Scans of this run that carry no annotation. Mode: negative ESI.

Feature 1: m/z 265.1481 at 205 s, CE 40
{"data": [[58.135, 4], [61.479, 4], [65.208, 5], [96.959, 100], [191.980, 4], [265.149, 85]]}

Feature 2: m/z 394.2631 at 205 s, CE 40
{"data": [[59.013, 10], [61.987, 100], [82.894, 8], [204.858, 8], [301.800, 21]]}

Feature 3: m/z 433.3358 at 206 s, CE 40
{"data": [[59.013, 100], [74.911, 21], [301.785, 30]]}

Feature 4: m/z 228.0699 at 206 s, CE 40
{"data": [[92.049, 25], [93.033, 13], [141.001, 29], [156.011, 97], [228.070, 100]]}

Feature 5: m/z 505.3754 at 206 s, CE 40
{"data": [[59.013, 100], [116.415, 5], [301.792, 16], [396.178, 7], [477.608, 6]]}

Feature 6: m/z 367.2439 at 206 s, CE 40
{"data": [[76.022, 54], [147.028, 45], [202.987, 63], [301.795, 100]]}

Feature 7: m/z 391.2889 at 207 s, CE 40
{"data": [[59.013, 100]]}

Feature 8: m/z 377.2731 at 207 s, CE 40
{"data": [[56.009, 35], [60.890, 33], [92.071, 40], [98.899, 38], [234.812, 37], [301.789, 100], [314.054, 36]]}

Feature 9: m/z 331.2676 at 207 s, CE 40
{"data": [[128.048, 6], [141.916, 6], [172.834, 7], [231.244, 7], [301.781, 8], [313.257, 19], [331.267, 100]]}

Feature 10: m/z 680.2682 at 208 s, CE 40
{"data": [[153.808, 25], [189.773, 24], [200.776, 29], [279.269, 100], [301.774, 56], [323.258, 71], [341.270, 50], [543.336, 26], [680.266, 36]]}

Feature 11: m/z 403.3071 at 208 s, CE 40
{"data": [[60.484, 87], [61.555, 63], [66.557, 63], [89.559, 66], [99.125, 65], [228.367, 80], [301.785, 100]]}

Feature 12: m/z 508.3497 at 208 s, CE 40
{"data": [[61.987, 100], [98.070, 20], [110.993, 17], [301.772, 38], [301.810, 31]]}

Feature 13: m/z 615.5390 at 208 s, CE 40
{"data": [[235.994, 8], [267.869, 9], [283.265, 100], [301.762, 8], [301.798, 32], [434.738, 9]]}

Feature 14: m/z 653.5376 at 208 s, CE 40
{"data": [[59.013, 100], [59.988, 27], [183.867, 26], [205.064, 25], [301.779, 30], [459.878, 33]]}

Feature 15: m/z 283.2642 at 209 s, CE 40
{"data": [[283.190, 1], [283.264, 100], [283.340, 1]]}

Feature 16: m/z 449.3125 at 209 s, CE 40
{"data": [[301.763, 51], [301.802, 100], [341.292, 36], [376.817, 35]]}

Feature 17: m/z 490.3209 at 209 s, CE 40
{"data": [[87.949, 8], [121.954, 54], [133.887, 8], [146.813, 9], [255.260, 10], [301.789, 24], [339.326, 58], [356.752, 11], [471.881, 9], [490.321, 100]]}

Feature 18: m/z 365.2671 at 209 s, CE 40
{"data": [[59.013, 19], [283.264, 100], [301.796, 5], [365.267, 29]]}

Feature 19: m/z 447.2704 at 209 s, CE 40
{"data": [[59.013, 42], [141.016, 21], [283.264, 100], [301.782, 13], [365.268, 79]]}

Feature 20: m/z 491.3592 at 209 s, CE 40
{"data": [[51.026, 39], [121.954, 100], [129.050, 46], [340.330, 87], [412.477, 40], [481.960, 39]]}

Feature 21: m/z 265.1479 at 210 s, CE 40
{"data": [[96.959, 100], [265.148, 85]]}

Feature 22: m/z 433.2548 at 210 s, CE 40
{"data": [[59.012, 100], [100.870, 15], [104.043, 16], [127.000, 28], [172.805, 15], [178.901, 15], [283.265, 84], [301.786, 17], [338.735, 14], [351.251, 65], [365.268, 30]]}

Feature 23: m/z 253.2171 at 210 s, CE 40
{"data": [[86.024, 2], [253.217, 100]]}

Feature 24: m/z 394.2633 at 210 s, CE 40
{"data": [[59.013, 12], [61.987, 100], [92.997, 8], [268.030, 8], [301.780, 25], [301.817, 9], [351.173, 7], [389.181, 7]]}

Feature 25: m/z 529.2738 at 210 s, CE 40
{"data": [[59.013, 65], [61.987, 22], [141.016, 30], [186.833, 22], [283.265, 100], [301.778, 31], [365.266, 80], [460.453, 20]]}

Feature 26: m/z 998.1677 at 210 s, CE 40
{"data": [[77.266, 62], [77.608, 53], [91.780, 62], [94.027, 74], [301.770, 93], [301.805, 100]]}

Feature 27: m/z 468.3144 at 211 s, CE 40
{"data": [[61.987, 15], [219.792, 14], [253.176, 13], [283.265, 100], [459.824, 13]]}

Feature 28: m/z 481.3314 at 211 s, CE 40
{"data": [[65.919, 20], [137.058, 24], [224.784, 25], [234.066, 23], [301.794, 100]]}

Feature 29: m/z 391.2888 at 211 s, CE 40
{"data": [[59.013, 100]]}

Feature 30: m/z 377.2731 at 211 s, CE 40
{"data": [[70.205, 46], [128.633, 62], [173.439, 47], [239.418, 59], [301.774, 100], [301.812, 94]]}

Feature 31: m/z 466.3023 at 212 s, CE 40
{"data": [[61.987, 49], [181.094, 26], [199.768, 29], [221.036, 28], [258.759, 26], [275.846, 25], [301.789, 100], [337.786, 25], [376.933, 28]]}

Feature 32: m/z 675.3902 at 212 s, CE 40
{"data": [[53.059, 11], [61.987, 100], [93.967, 12], [156.165, 10], [171.824, 13], [270.802, 12], [301.798, 13], [350.926, 11], [383.893, 16], [552.361, 10], [668.760, 11]]}

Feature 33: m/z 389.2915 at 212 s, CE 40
{"data": [[57.933, 22], [59.013, 100], [177.802, 20], [246.152, 22], [301.795, 36], [354.373, 24]]}

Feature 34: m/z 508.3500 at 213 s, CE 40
{"data": [[61.987, 100], [75.584, 17], [80.821, 17], [83.733, 16], [106.168, 19], [112.204, 16], [145.025, 17], [154.545, 17], [157.240, 16], [301.789, 32]]}

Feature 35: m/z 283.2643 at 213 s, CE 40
{"data": [[283.264, 100]]}

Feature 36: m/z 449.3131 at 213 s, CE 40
{"data": [[81.720, 89], [93.822, 74], [163.636, 79], [207.189, 93], [246.701, 77], [349.740, 100]]}

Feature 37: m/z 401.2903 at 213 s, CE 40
{"data": [[56.754, 91], [67.783, 71], [107.924, 89], [121.312, 89], [132.256, 86], [301.780, 100], [362.664, 77]]}

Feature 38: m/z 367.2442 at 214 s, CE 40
{"data": [[100.007, 37], [217.003, 48], [301.802, 100]]}

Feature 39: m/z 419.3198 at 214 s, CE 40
{"data": [[59.013, 100], [120.998, 27], [139.934, 22], [301.769, 30], [337.239, 31]]}

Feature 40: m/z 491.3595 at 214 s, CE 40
{"data": [[51.911, 71], [58.950, 69], [234.774, 70], [235.099, 83], [301.773, 85], [301.805, 100]]}

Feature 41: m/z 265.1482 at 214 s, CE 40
{"data": [[55.251, 5], [58.726, 5], [96.959, 100], [97.776, 4], [107.455, 5], [143.553, 5], [181.095, 5], [217.665, 5], [265.148, 92]]}

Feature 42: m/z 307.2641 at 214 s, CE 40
{"data": [[58.127, 10], [155.605, 11], [301.791, 18], [307.263, 100]]}

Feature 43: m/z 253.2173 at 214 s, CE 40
{"data": [[131.021, 2], [253.217, 100]]}

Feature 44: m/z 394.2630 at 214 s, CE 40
{"data": [[61.987, 100], [68.902, 12], [115.020, 10], [275.873, 13], [301.794, 25]]}

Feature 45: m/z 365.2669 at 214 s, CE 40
{"data": [[59.013, 20], [59.950, 10], [283.264, 100], [301.789, 20], [304.945, 12], [365.268, 34]]}

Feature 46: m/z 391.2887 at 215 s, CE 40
{"data": [[59.013, 100]]}

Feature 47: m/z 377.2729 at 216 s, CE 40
{"data": [[107.315, 33], [111.632, 38], [301.794, 100]]}

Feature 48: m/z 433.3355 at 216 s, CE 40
{"data": [[59.013, 100], [60.018, 20], [68.101, 23], [146.927, 24], [283.264, 30], [301.784, 36]]}

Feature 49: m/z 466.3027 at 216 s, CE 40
{"data": [[61.987, 100], [191.138, 41], [216.111, 40], [301.799, 83], [333.817, 55], [455.416, 46]]}

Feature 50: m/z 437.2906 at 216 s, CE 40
{"data": [[59.013, 100], [100.857, 39], [230.039, 38], [265.323, 41], [301.796, 57], [428.875, 45]]}

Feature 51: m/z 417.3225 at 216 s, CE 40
{"data": [[59.013, 100], [178.192, 12], [189.792, 12], [301.781, 22], [301.813, 12], [372.814, 12], [405.997, 14]]}

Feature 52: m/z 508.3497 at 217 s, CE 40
{"data": [[61.987, 100], [116.122, 18], [255.970, 17], [301.792, 33], [421.784, 24], [450.702, 18]]}

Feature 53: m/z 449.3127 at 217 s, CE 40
{"data": [[65.034, 47], [75.041, 46], [87.066, 43], [138.022, 58], [301.798, 100], [358.067, 48]]}

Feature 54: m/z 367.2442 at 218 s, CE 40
{"data": [[61.024, 100], [78.989, 90], [118.895, 89], [262.258, 91]]}

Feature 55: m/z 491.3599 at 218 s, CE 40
{"data": [[51.179, 36], [55.300, 34], [57.907, 37], [68.251, 33], [102.243, 38], [111.130, 45], [113.647, 41], [150.329, 51], [233.517, 36], [301.787, 100]]}

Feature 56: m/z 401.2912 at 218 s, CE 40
{"data": [[51.210, 85], [53.665, 82], [61.891, 88], [66.680, 100], [86.139, 74], [304.361, 95]]}

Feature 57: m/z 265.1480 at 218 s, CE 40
{"data": [[50.906, 5], [96.959, 93], [185.200, 5], [212.837, 5], [265.148, 100]]}

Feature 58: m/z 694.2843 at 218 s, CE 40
{"data": [[96.981, 32], [110.859, 33], [191.807, 29], [293.285, 100], [301.786, 59], [325.858, 28], [337.275, 68], [342.132, 30], [355.287, 61]]}

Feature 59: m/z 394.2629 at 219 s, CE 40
{"data": [[59.013, 24], [61.987, 100], [99.926, 10], [154.983, 12], [301.808, 12]]}

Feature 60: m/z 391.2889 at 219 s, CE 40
{"data": [[59.013, 100]]}

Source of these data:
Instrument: Thermo Q Exactive HF hybrid Orbitrap
Sample: run type: blank
Project: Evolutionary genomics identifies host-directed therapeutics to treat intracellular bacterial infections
